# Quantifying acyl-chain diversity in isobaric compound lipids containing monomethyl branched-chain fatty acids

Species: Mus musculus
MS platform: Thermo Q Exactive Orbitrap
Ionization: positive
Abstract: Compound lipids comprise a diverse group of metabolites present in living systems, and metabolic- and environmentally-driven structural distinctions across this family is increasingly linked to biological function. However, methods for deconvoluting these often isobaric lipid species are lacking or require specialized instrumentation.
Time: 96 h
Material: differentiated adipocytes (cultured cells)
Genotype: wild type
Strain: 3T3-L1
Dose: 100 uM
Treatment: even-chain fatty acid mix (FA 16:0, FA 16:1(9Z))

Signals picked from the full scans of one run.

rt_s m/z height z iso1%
1215 824.6153 2.0e6 1 58
1215 780.5521 5.2e5 1 56
1216 782.6051 6.3e5 - -
1216 772.5244 5.8e5 1 49
1216 1573.1970 4.8e5 - -
1216 752.6004 3.7e5 1 30
1216 824.5565 3.6e5 1 40
1217 727.5459 1.7e6 - -
1217 766.5343 1.5e6 1 43
1217 603.5342 1.1e6 1 31
1217 820.5822 7.9e5 1 49
1217 790.5713 7.5e5 1 46
1217 757.5580 7.2e5 - -
1217 1504.1309 6.7e5 1 94
1217 786.6605 4.3e5 - -
1217 1530.1466 3.8e5 1 94
1218 740.5198 2.2e6 1 46
1218 818.6044 1.0e6 1 47
1219 710.5925 1.9e6 1 52
1219 1462.0833 8.3e5 1 96
1219 632.5245 3.6e5 1 42
1220 577.5183 3.3e6 1 40
1220 728.6027 3.0e6 1 50
1220 1436.0688 1.5e6 1 83
1220 546.5241 1.1e6 1 41
1220 1512.0973 8.9e5 1 103
1220 819.6575 8.4e5 - -
1220 805.6425 6.0e5 1 40
1220 848.6138 5.2e5 1 43
1220 548.5396 4.2e5 1 55
1220 1486.0828 3.0e6 1 82
1220 627.5341 2.0e6 1 41
1220 756.5532 1.1e6 - -
1220 564.5343 8.3e5 1 41
1220 1554.1474 5.7e5 1 98
1220 855.6582 5.2e5 1 56
1220 1508.0670 5.0e5 1 89
1221 1536.0985 1.9e6 1 94
1221 714.5428 1.8e6 1 44
1221 869.6727 8.0e5 1 40
